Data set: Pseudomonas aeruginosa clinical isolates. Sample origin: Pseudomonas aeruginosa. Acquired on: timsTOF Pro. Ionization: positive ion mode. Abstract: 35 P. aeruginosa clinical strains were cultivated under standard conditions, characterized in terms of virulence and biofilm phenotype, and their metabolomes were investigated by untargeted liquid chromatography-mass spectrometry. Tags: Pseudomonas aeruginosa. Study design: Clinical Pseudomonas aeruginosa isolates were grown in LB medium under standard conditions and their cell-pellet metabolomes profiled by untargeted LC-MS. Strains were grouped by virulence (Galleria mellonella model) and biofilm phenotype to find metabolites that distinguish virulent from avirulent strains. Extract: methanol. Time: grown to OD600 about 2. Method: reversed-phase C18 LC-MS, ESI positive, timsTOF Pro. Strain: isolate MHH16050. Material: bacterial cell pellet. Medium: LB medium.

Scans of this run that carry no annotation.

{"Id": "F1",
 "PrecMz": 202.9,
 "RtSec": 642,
 "m_z": [57.7, 61.7, 77.6, 85.5, 92.5, 93.5, 103.4, 105.4, 105.4, 106.4, 115.3, 125.2, 129.2, 130.2, 141.1, 144.1, 145.1, 147.1, 156.1, 157.1, 183.9, 184.9, 185.9, 190.8, 202.9],
 "rel": [107, 101, 175, 127, 107, 63, 112, 104, 79, 74, 122, 71, 167, 96, 89, 101, 104, 79, 96, 119, 91, 999, 226, 41, 583]}

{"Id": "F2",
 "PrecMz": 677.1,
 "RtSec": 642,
 "m_z": [57.8, 70.7, 72.7, 76.6, 84.6, 86.6, 120.3, 130.3, 147.2, 169.1, 170.1, 183.0, 196.9, 197.9, 198.9, 210.9, 216.9, 228.9, 278.9, 284.4, 296.0, 395.7, 401.7, 450.3, 451.3, 474.6, 475.6, 476.1, 476.6, 477.1, 481.7, 495.9, 510.1, 559.0, 627.4, 677.1],
 "rel": [81, 999, 268, 87, 166, 148, 161, 92, 81, 523, 130, 78, 470, 143, 87, 83, 255, 286, 90, 98, 152, 147, 83, 81, 83, 326, 127, 87, 105, 80, 110, 80, 89, 81, 90, 827]}

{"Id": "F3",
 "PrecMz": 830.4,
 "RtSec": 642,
 "m_z": [70.7, 84.6, 86.6, 116.3, 120.3, 141.2, 155.1, 167.0, 183.0, 194.9, 200.0, 212.9, 227.9, 228.9, 244.9, 262.9, 308.1, 337.2, 360.3, 361.4, 461.4, 568.2, 641.1, 645.8, 646.3, 697.1, 712.4, 713.5, 714.0, 714.5, 715.1, 715.6, 807.4, 828.4, 830.4, 830.4],
 "rel": [486, 43, 65, 39, 33, 39, 46, 38, 81, 43, 127, 46, 40, 64, 279, 153, 59, 34, 195, 133, 39, 43, 33, 37, 48, 33, 36, 759, 670, 188, 111, 36, 39, 33, 59, 999]}

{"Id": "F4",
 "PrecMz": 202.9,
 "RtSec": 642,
 "m_z": [62.7, 66.7, 77.6, 82.6, 89.5, 103.4, 105.4, 115.3, 116.3, 117.3, 117.3, 130.2, 133.2, 140.1, 144.1, 156.1, 157.1, 184.9, 185.9, 202.9],
 "rel": [50, 52, 68, 60, 45, 102, 87, 45, 50, 33, 35, 43, 35, 50, 39, 42, 73, 999, 124, 317]}

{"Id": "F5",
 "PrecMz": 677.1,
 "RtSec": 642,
 "m_z": [70.7, 72.7, 83.6, 116.3, 118.3, 120.3, 127.3, 153.1, 169.1, 196.9, 197.9, 210.9, 214.9, 216.9, 217.9, 224.9, 228.9, 229.9, 296.0, 315.0, 336.2, 344.2, 376.5, 395.7, 417.9, 474.6, 475.6, 476.6, 495.9, 544.7, 579.4, 580.4, 602.2, 627.4, 658.1, 677.1],
 "rel": [999, 130, 65, 139, 47, 50, 61, 56, 235, 214, 114, 58, 77, 98, 92, 50, 57, 52, 104, 50, 82, 91, 87, 91, 51, 387, 137, 55, 71, 46, 49, 85, 46, 52, 50, 370]}

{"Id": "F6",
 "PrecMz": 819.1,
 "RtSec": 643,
 "m_z": [70.7, 72.7, 86.6, 98.5, 126.3, 155.1, 167.1, 169.1, 194.9, 196.9, 200.0, 227.9, 228.9, 262.9, 263.9, 312.1, 360.3, 361.3, 362.4, 391.6, 409.8, 460.4, 511.2, 539.6, 584.5, 634.6, 635.6, 642.8, 684.3, 684.8, 685.3, 702.2, 819.1],
 "rel": [419, 102, 61, 52, 50, 50, 34, 38, 55, 35, 141, 48, 32, 398, 63, 50, 999, 223, 31, 31, 46, 51, 33, 47, 48, 87, 43, 52, 68, 50, 37, 39, 39]}

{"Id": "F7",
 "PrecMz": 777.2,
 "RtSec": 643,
 "m_z": [70.7, 72.7, 84.6, 86.6, 101.5, 113.4, 120.3, 135.2, 136.2, 158.9, 172.8, 188.0, 194.9, 202.9, 210.9, 216.9, 229.9, 235.9, 244.9, 251.9, 270.9, 279.9, 281.9, 283.4, 295.0, 305.5, 333.1, 398.6, 404.8, 464.4, 474.6, 575.3, 588.0, 647.4, 678.5, 777.2],
 "rel": [303, 251, 58, 215, 51, 51, 86, 49, 43, 43, 47, 42, 50, 41, 57, 103, 49, 53, 50, 41, 45, 44, 41, 46, 43, 44, 43, 44, 41, 55, 228, 45, 54, 44, 47, 999]}

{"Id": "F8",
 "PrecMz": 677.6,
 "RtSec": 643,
 "m_z": [70.7, 71.7, 72.7, 72.7, 115.4, 120.3, 125.3, 126.2, 129.2, 129.3, 169.1, 181.0, 183.0, 197.0, 198.9, 199.0, 214.9, 216.9, 242.9, 243.9, 244.9, 296.0, 326.1, 344.2, 367.5, 395.7, 395.7, 407.8, 474.6, 475.6, 476.1, 495.9, 559.8, 581.1, 627.4, 677.6],
 "rel": [999, 59, 86, 60, 66, 156, 57, 76, 62, 59, 422, 102, 59, 252, 72, 95, 62, 130, 84, 107, 100, 220, 92, 100, 69, 63, 59, 59, 239, 153, 112, 90, 60, 87, 84, 421]}

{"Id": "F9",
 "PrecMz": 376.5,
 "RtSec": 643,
 "m_z": [69.7, 70.7, 79.6, 85.6, 86.6, 91.5, 101.5, 105.4, 106.4, 112.4, 116.3, 118.3, 120.3, 126.3, 136.2, 141.2, 143.0, 145.2, 155.1, 160.1, 166.0, 169.0, 173.5, 174.0, 175.0, 216.9, 225.9, 230.9, 231.9, 231.9, 233.9, 256.8, 258.9, 259.9, 262.9, 263.9],
 "rel": [89, 484, 68, 42, 220, 182, 45, 88, 255, 43, 50, 150, 68, 47, 112, 39, 34, 47, 50, 35, 47, 36, 41, 999, 96, 67, 45, 350, 36, 49, 34, 42, 220, 36, 552, 55]}

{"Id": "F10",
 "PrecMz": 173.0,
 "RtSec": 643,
 "m_z": [63.7, 67.7, 68.7, 77.6, 87.5, 95.5, 104.4, 109.4, 118.3, 129.2, 130.2, 130.2, 132.2, 137.1, 143.1, 144.1, 155.1, 173.0],
 "rel": [91, 56, 112, 50, 32, 31, 106, 50, 68, 43, 54, 35, 56, 47, 67, 73, 32, 999]}

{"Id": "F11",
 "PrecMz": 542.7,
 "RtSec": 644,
 "m_z": [69.7, 70.7, 72.7, 77.6, 86.6, 87.6, 93.5, 101.5, 136.2, 140.2, 141.2, 155.1, 158.1, 167.0, 169.1, 183.0, 198.9, 200.0, 201.0, 203.9, 210.9, 214.8, 214.9, 228.9, 237.8, 243.9, 254.9, 262.9, 265.8, 295.5, 308.1, 360.3, 429.0, 456.4, 457.3, 511.1],
 "rel": [128, 999, 656, 112, 437, 115, 146, 191, 134, 115, 225, 231, 109, 522, 130, 452, 161, 586, 219, 112, 121, 112, 124, 134, 185, 128, 115, 294, 288, 155, 140, 246, 115, 118, 128, 149]}

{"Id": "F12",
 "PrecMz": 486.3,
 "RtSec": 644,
 "m_z": [56.8, 70.7, 70.8, 71.7, 72.7, 82.6, 86.6, 98.5, 103.4, 120.3, 126.3, 127.3, 128.3, 140.2, 162.0, 167.0, 169.1, 170.1, 171.0, 181.0, 196.9, 198.9, 198.9, 199.0, 213.8, 214.9, 261.8, 297.0, 298.0, 342.2, 360.3, 398.7, 416.9, 469.6],
 "rel": [33, 999, 48, 116, 242, 34, 170, 51, 30, 170, 42, 50, 32, 38, 34, 35, 128, 36, 125, 30, 99, 65, 34, 37, 31, 63, 31, 36, 31, 59, 40, 35, 31, 34]}

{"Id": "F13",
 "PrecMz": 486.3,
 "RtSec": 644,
 "m_z": [70.7, 71.7, 72.7, 84.6, 86.6, 120.3, 132.3, 169.1, 171.0, 198.9, 228.9, 297.0, 298.0, 397.7],
 "rel": [999, 73, 260, 54, 226, 81, 174, 98, 110, 59, 30, 91, 36, 31]}

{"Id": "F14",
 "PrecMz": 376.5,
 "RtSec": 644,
 "m_z": [55.8, 69.7, 72.7, 79.6, 84.6, 86.6, 87.6, 91.5, 106.4, 107.4, 110.4, 118.3, 127.2, 132.2, 136.2, 145.2, 161.1, 166.0, 172.0, 174.0, 186.9, 188.9, 189.9, 195.9, 216.9, 230.9, 231.9, 258.9, 259.9, 262.9, 263.9, 264.1, 282.9, 313.9, 352.8, 376.5],
 "rel": [71, 181, 60, 134, 60, 100, 57, 483, 471, 96, 51, 102, 77, 75, 122, 47, 96, 50, 71, 999, 63, 47, 47, 57, 56, 428, 53, 88, 72, 408, 57, 46, 50, 51, 53, 85]}

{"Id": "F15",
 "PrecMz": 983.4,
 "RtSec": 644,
 "m_z": [70.7, 72.7, 73.7, 74.7, 84.6, 86.6, 98.5, 119.3, 120.3, 155.1, 155.1, 169.1, 171.0, 172.0, 181.0, 196.9, 198.9, 199.9, 207.9, 216.9, 233.9, 244.9, 262.9, 298.0, 360.3, 361.3, 397.7, 474.6, 475.6, 479.7, 498.0, 499.0, 510.1, 575.3, 818.2, 983.4],
 "rel": [946, 439, 88, 85, 172, 125, 99, 70, 287, 207, 61, 257, 598, 110, 72, 248, 446, 79, 97, 76, 94, 134, 66, 156, 270, 94, 115, 999, 251, 66, 251, 81, 94, 182, 57, 234]}

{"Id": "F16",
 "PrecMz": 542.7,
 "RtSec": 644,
 "m_z": [70.7, 71.7, 72.7, 74.7, 84.6, 86.6, 96.5, 98.5, 103.4, 116.3, 155.1, 167.0, 182.9, 183.0, 194.9, 196.9, 200.0, 200.9, 209.9, 214.9, 228.9, 237.7, 237.8, 243.9, 249.9, 262.9, 265.8, 294.0, 308.1, 360.3, 395.7, 403.2, 454.3, 493.4, 514.1, 518.3],
 "rel": [999, 75, 239, 95, 89, 225, 84, 78, 75, 89, 130, 134, 80, 75, 84, 130, 507, 194, 76, 110, 166, 89, 171, 80, 78, 149, 142, 73, 99, 175, 101, 73, 73, 76, 73, 78]}

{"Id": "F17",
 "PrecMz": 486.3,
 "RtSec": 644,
 "m_z": [70.7, 71.7, 72.7, 74.7, 86.6, 120.3, 132.3, 169.1, 171.0, 198.9, 297.0, 297.5, 298.0, 397.7],
 "rel": [999, 44, 109, 44, 268, 106, 253, 80, 62, 70, 92, 36, 32, 31]}

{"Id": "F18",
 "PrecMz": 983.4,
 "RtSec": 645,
 "m_z": [70.7, 71.7, 72.7, 73.7, 74.7, 86.6, 98.5, 120.3, 126.3, 153.1, 169.1, 171.0, 171.1, 172.0, 181.0, 196.9, 197.9, 198.9, 215.9, 216.9, 278.9, 296.0, 298.0, 360.3, 395.7, 397.7, 469.6, 470.6, 474.6, 475.6, 476.7, 479.7, 498.0, 510.1, 575.3, 983.4],
 "rel": [999, 50, 334, 39, 42, 59, 74, 244, 104, 57, 205, 497, 39, 37, 74, 91, 34, 325, 32, 97, 63, 67, 91, 116, 38, 100, 52, 43, 839, 186, 47, 40, 209, 43, 68, 157]}

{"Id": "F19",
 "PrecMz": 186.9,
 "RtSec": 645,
 "m_z": [61.8, 62.7, 62.7, 62.8, 63.7, 74.6, 89.5, 90.5, 91.5, 92.5, 99.5, 116.3, 117.3, 118.3, 129.2, 130.2, 140.1, 143.2, 144.1, 144.2, 145.1, 154.1, 157.1, 169.0, 170.0, 171.0, 184.9, 186.9],
 "rel": [999, 45, 78, 44, 76, 44, 55, 58, 75, 68, 54, 273, 60, 267, 49, 46, 31, 81, 35, 114, 70, 92, 32, 66, 32, 65, 38, 246]}

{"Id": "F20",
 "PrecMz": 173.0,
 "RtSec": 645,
 "m_z": [83.6, 85.6, 91.5, 91.5, 104.4, 104.4, 106.4, 117.3, 118.3, 120.3, 128.2, 130.2, 132.1, 132.2, 144.1, 145.1, 156.1, 171.0, 173.0, 173.0],
 "rel": [72, 47, 48, 25, 68, 84, 117, 144, 42, 63, 68, 74, 62, 42, 119, 53, 38, 90, 68, 999]}

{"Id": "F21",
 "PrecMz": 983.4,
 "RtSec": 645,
 "m_z": [70.7, 72.7, 74.7, 84.6, 86.6, 98.5, 120.3, 126.3, 153.1, 169.1, 171.0, 171.1, 172.0, 181.0, 183.0, 196.9, 198.9, 216.9, 235.9, 262.9, 278.9, 298.0, 360.3, 369.5, 397.7, 398.7, 469.6, 474.6, 475.6, 479.7, 498.0, 499.0, 575.3, 576.4, 596.8, 983.4],
 "rel": [977, 465, 115, 39, 45, 73, 222, 83, 45, 340, 513, 42, 42, 57, 47, 281, 341, 131, 41, 89, 61, 111, 72, 58, 150, 47, 94, 999, 410, 44, 403, 134, 104, 47, 42, 317]}

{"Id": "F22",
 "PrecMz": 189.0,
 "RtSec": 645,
 "m_z": [52.8, 57.7, 64.7, 89.5, 90.5, 91.5, 92.5, 103.4, 104.4, 105.4, 115.3, 117.3, 118.3, 120.3, 126.2, 128.2, 131.2, 142.1, 143.1, 143.2, 144.2, 145.1, 155.1, 169.0, 170.0, 171.0, 189.0],
 "rel": [148, 78, 151, 181, 148, 100, 112, 94, 97, 81, 103, 181, 359, 109, 100, 48, 75, 97, 103, 266, 85, 97, 133, 78, 196, 622, 999]}

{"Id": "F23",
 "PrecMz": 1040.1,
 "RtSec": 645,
 "m_z": [70.7, 72.7, 86.6, 124.3, 126.3, 169.1, 197.0, 225.9, 228.9, 228.9, 229.8, 229.9, 242.9, 262.9, 263.9, 296.0, 340.2, 341.2, 344.2, 344.2, 360.3, 361.3, 454.3, 466.5, 474.6, 539.6, 614.1, 624.3, 642.7, 643.8, 658.1, 659.1, 815.5, 853.2, 1001.7, 1040.1],
 "rel": [147, 87, 50, 55, 68, 104, 47, 188, 46, 69, 48, 69, 72, 398, 78, 57, 170, 60, 59, 56, 999, 234, 53, 56, 48, 94, 50, 55, 62, 55, 279, 110, 67, 81, 53, 220]}

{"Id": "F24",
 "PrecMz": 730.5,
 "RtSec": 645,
 "m_z": [70.7, 71.7, 72.7, 86.6, 110.4, 115.4, 116.3, 120.3, 136.2, 155.1, 183.0, 194.9, 214.9, 216.9, 227.9, 228.9, 229.9, 234.9, 239.9, 244.9, 244.9, 245.9, 262.9, 463.4, 472.1, 537.6, 596.2, 596.8, 597.3, 597.3, 597.8, 671.4, 672.5, 680.2, 728.9, 730.5],
 "rel": [960, 143, 363, 203, 143, 93, 191, 218, 249, 230, 330, 75, 78, 106, 75, 79, 87, 100, 145, 113, 149, 69, 212, 69, 81, 161, 999, 303, 102, 160, 131, 91, 143, 97, 82, 367]}

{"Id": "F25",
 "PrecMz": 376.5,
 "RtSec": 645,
 "m_z": [79.6, 86.6, 91.5, 92.5, 94.5, 100.4, 106.4, 107.4, 116.3, 118.3, 119.3, 120.3, 127.2, 146.0, 146.2, 153.0, 174.0, 174.0, 175.0, 175.9, 182.0, 203.0, 216.9, 230.9, 230.9, 231.8, 231.9, 234.9, 244.9, 258.9, 262.9, 263.9, 276.9, 285.9, 367.8, 376.5],
 "rel": [68, 91, 414, 66, 47, 76, 165, 53, 108, 218, 82, 97, 89, 49, 78, 82, 44, 999, 232, 42, 63, 97, 177, 53, 450, 65, 47, 47, 51, 156, 568, 65, 68, 97, 84, 51]}

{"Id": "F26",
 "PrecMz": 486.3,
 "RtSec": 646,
 "m_z": [70.7, 71.7, 72.7, 86.6, 120.3, 132.3, 169.1, 171.0, 196.9, 198.9, 297.0, 298.0, 397.7],
 "rel": [999, 40, 135, 251, 79, 217, 48, 56, 40, 48, 37, 45, 46]}

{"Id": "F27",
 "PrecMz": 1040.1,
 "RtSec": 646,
 "m_z": [70.7, 72.7, 126.3, 169.1, 173.0, 188.9, 196.9, 200.0, 225.9, 262.9, 263.9, 298.0, 340.2, 342.2, 360.3, 361.4, 409.8, 426.0, 441.2, 454.3, 507.0, 525.4, 607.0, 625.4, 640.7, 642.7, 658.1, 659.2, 853.2, 885.0, 919.0, 947.0, 948.0, 1036.8, 1040.1, 1040.5],
 "rel": [134, 56, 77, 78, 71, 48, 78, 53, 76, 337, 50, 51, 152, 52, 999, 231, 46, 90, 54, 140, 46, 60, 51, 83, 46, 114, 186, 70, 46, 51, 46, 72, 74, 57, 294, 51]}

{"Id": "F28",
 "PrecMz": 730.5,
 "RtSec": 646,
 "m_z": [70.7, 71.7, 72.7, 86.6, 110.4, 116.3, 120.3, 138.2, 155.1, 156.1, 162.1, 183.0, 184.0, 197.0, 201.9, 211.9, 216.9, 228.9, 234.9, 243.9, 243.9, 244.9, 262.9, 286.0, 337.2, 344.2, 472.1, 473.6, 506.1, 523.4, 596.2, 596.8, 597.3, 680.7, 728.9, 730.5],
 "rel": [999, 132, 278, 189, 524, 155, 242, 114, 176, 187, 230, 141, 146, 180, 153, 155, 155, 130, 260, 169, 116, 205, 226, 128, 269, 121, 205, 171, 119, 128, 905, 616, 340, 125, 249, 164]}

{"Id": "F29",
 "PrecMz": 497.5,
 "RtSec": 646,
 "m_z": [68.7, 70.7, 71.7, 72.7, 74.7, 84.6, 86.6, 88.5, 116.3, 129.3, 132.3, 136.2, 137.2, 153.0, 169.1, 171.0, 175.9, 178.0, 191.0, 193.0, 196.9, 198.9, 220.9, 248.7, 299.0, 308.5, 397.7, 398.7, 410.3, 436.1, 442.2, 446.2, 446.7, 447.3, 475.1, 495.9],
 "rel": [79, 999, 96, 296, 296, 66, 102, 76, 118, 64, 192, 198, 72, 67, 407, 261, 66, 72, 77, 72, 178, 126, 62, 62, 66, 99, 97, 66, 77, 67, 66, 234, 269, 69, 104, 67]}

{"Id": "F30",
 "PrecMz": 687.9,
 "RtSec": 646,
 "m_z": [70.7, 71.7, 72.7, 86.6, 87.6, 101.5, 116.3, 120.3, 141.2, 169.1, 173.0, 183.0, 197.9, 210.9, 225.9, 228.9, 229.9, 230.8, 262.9, 296.0, 340.2, 360.3, 361.3, 362.4, 425.0, 427.0, 427.0, 432.0, 455.3, 548.8, 582.7, 616.1, 624.3, 639.2, 658.1, 659.1],
 "rel": [999, 108, 151, 205, 59, 64, 53, 86, 57, 63, 121, 59, 63, 98, 127, 77, 178, 56, 235, 57, 145, 337, 71, 53, 76, 58, 67, 67, 53, 87, 61, 69, 68, 58, 53, 93]}

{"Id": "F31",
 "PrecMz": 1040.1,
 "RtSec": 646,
 "m_z": [70.7, 99.5, 126.3, 169.1, 173.0, 183.0, 194.9, 196.9, 200.9, 225.9, 228.9, 262.9, 263.9, 294.0, 298.0, 340.2, 360.3, 361.4, 365.4, 400.7, 426.0, 454.3, 460.4, 523.4, 539.6, 542.7, 543.7, 561.0, 624.3, 642.7, 658.1, 659.1, 853.7, 947.0, 1031.8, 1040.1],
 "rel": [167, 42, 44, 70, 67, 46, 114, 71, 43, 58, 38, 379, 62, 71, 39, 182, 999, 205, 42, 50, 67, 64, 54, 41, 79, 40, 40, 44, 60, 47, 365, 76, 54, 49, 39, 443]}

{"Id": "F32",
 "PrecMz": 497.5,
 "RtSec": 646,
 "m_z": [68.7, 70.7, 71.7, 72.7, 74.7, 74.7, 84.6, 86.6, 116.3, 128.2, 153.1, 153.2, 160.0, 169.1, 170.1, 171.0, 183.0, 183.0, 198.9, 234.8, 245.8, 247.9, 308.0, 334.2, 347.3, 397.7, 433.5, 437.1, 446.2, 446.7, 447.3, 450.3, 452.8, 453.3, 483.7, 487.7],
 "rel": [108, 999, 95, 115, 113, 98, 147, 279, 103, 103, 203, 83, 95, 282, 93, 194, 140, 100, 179, 93, 93, 88, 95, 83, 196, 95, 122, 113, 201, 220, 113, 88, 154, 88, 137, 86]}

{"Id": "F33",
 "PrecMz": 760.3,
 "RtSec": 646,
 "m_z": [70.7, 71.7, 72.7, 86.6, 98.5, 124.3, 129.3, 167.0, 183.0, 184.0, 194.9, 196.9, 198.9, 210.9, 211.9, 216.9, 220.9, 229.9, 260.9, 262.8, 262.9, 277.9, 331.2, 360.3, 361.3, 476.1, 491.9, 559.0, 569.2, 576.9, 577.4, 598.8, 624.3, 625.9, 628.4, 640.3],
 "rel": [991, 134, 95, 193, 96, 90, 78, 68, 216, 64, 149, 63, 150, 69, 85, 78, 66, 132, 76, 85, 226, 86, 64, 999, 157, 64, 66, 68, 83, 64, 66, 90, 66, 113, 76, 78]}

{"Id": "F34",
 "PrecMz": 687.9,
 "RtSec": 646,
 "m_z": [70.7, 71.7, 72.7, 84.6, 86.6, 112.4, 116.3, 120.3, 126.3, 127.3, 136.2, 169.1, 173.0, 196.9, 198.9, 207.0, 228.9, 229.9, 244.9, 253.4, 262.9, 276.4, 298.0, 324.1, 340.2, 360.3, 361.3, 379.5, 395.7, 409.8, 454.3, 542.7, 548.8, 553.9, 639.7, 658.1],
 "rel": [882, 407, 349, 124, 358, 112, 257, 108, 198, 191, 151, 310, 196, 227, 122, 106, 218, 419, 122, 108, 572, 106, 112, 110, 194, 999, 304, 106, 110, 112, 200, 142, 115, 126, 108, 211]}

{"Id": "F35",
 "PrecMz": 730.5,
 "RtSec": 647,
 "m_z": [70.7, 72.7, 84.6, 86.6, 101.5, 110.4, 116.3, 136.2, 138.2, 155.1, 156.1, 167.1, 183.0, 184.0, 201.9, 210.9, 216.9, 234.9, 239.9, 243.9, 244.9, 250.9, 337.2, 376.5, 472.6, 475.6, 537.6, 538.1, 586.5, 586.5, 596.2, 596.8, 597.3, 679.6, 680.2, 730.5],
 "rel": [753, 306, 112, 92, 87, 176, 157, 450, 92, 110, 91, 92, 215, 116, 158, 139, 351, 134, 145, 133, 220, 79, 89, 91, 110, 95, 95, 81, 81, 91, 999, 546, 383, 123, 102, 394]}

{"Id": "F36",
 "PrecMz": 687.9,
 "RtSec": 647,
 "m_z": [70.7, 72.7, 86.6, 87.6, 126.3, 133.2, 167.1, 169.1, 173.0, 196.9, 198.9, 210.9, 212.9, 225.9, 226.9, 228.9, 229.9, 230.9, 232.4, 244.9, 262.9, 275.4, 340.2, 360.3, 361.4, 409.8, 425.0, 432.1, 454.3, 498.0, 530.2, 552.9, 649.4, 653.6, 658.1, 659.1],
 "rel": [843, 498, 303, 129, 155, 91, 61, 123, 74, 96, 77, 94, 61, 276, 85, 124, 999, 150, 61, 85, 79, 66, 124, 664, 153, 63, 92, 63, 91, 73, 61, 74, 66, 84, 209, 82]}

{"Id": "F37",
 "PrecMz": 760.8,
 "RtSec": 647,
 "m_z": [70.7, 72.7, 84.6, 86.6, 98.5, 158.0, 183.0, 194.9, 196.9, 201.9, 210.9, 216.9, 225.9, 229.9, 231.9, 244.9, 262.9, 263.9, 280.0, 298.0, 303.0, 308.1, 312.1, 334.1, 337.2, 360.3, 361.3, 391.6, 409.8, 525.9, 576.9, 597.0, 687.1, 704.2, 724.8, 743.3],
 "rel": [741, 81, 69, 206, 129, 56, 58, 65, 121, 56, 88, 56, 59, 73, 66, 98, 165, 56, 69, 73, 59, 99, 105, 61, 65, 999, 245, 138, 95, 61, 63, 66, 78, 56, 65, 72]}

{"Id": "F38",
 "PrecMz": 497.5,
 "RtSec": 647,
 "m_z": [69.7, 70.7, 71.7, 72.7, 74.7, 84.6, 86.6, 104.4, 110.4, 116.3, 120.3, 121.3, 122.3, 132.3, 136.2, 153.1, 169.1, 171.0, 173.0, 195.9, 196.9, 197.9, 198.9, 236.9, 253.9, 260.9, 265.9, 296.0, 338.6, 340.2, 366.9, 389.1, 395.1, 396.7, 446.2, 488.3],
 "rel": [79, 999, 89, 384, 429, 140, 236, 77, 77, 89, 177, 69, 77, 69, 69, 83, 240, 165, 83, 79, 112, 69, 91, 69, 69, 67, 77, 93, 87, 69, 67, 104, 81, 69, 126, 73]}

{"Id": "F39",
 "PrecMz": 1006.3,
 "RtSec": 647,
 "m_z": [70.7, 96.5, 103.5, 126.3, 144.1, 149.1, 157.1, 169.1, 187.9, 191.0, 191.0, 209.9, 229.9, 244.9, 247.9, 254.8, 273.9, 274.9, 291.9, 299.9, 325.0, 331.1, 347.3, 348.3, 437.0, 447.3, 448.2, 448.3, 494.9, 769.5, 830.9, 866.5, 878.8, 960.5, 961.5, 1006.3],
 "rel": [469, 97, 105, 124, 122, 231, 97, 95, 92, 139, 92, 126, 92, 105, 314, 97, 112, 119, 97, 97, 129, 112, 387, 102, 95, 367, 117, 241, 114, 102, 124, 100, 117, 173, 107, 999]}

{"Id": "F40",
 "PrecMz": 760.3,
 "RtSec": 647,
 "m_z": [70.7, 71.7, 72.7, 74.7, 75.7, 86.6, 101.5, 110.4, 126.3, 169.0, 169.1, 179.0, 183.0, 195.9, 196.9, 197.9, 210.9, 214.9, 228.9, 229.9, 262.9, 311.0, 314.0, 328.1, 342.2, 360.3, 361.4, 454.3, 460.4, 525.9, 626.4, 642.7, 658.6, 659.1, 753.2, 758.7],
 "rel": [999, 145, 234, 131, 95, 380, 133, 139, 139, 106, 106, 131, 272, 108, 91, 95, 158, 156, 135, 172, 502, 97, 89, 122, 95, 902, 427, 110, 100, 108, 91, 97, 124, 97, 93, 97]}
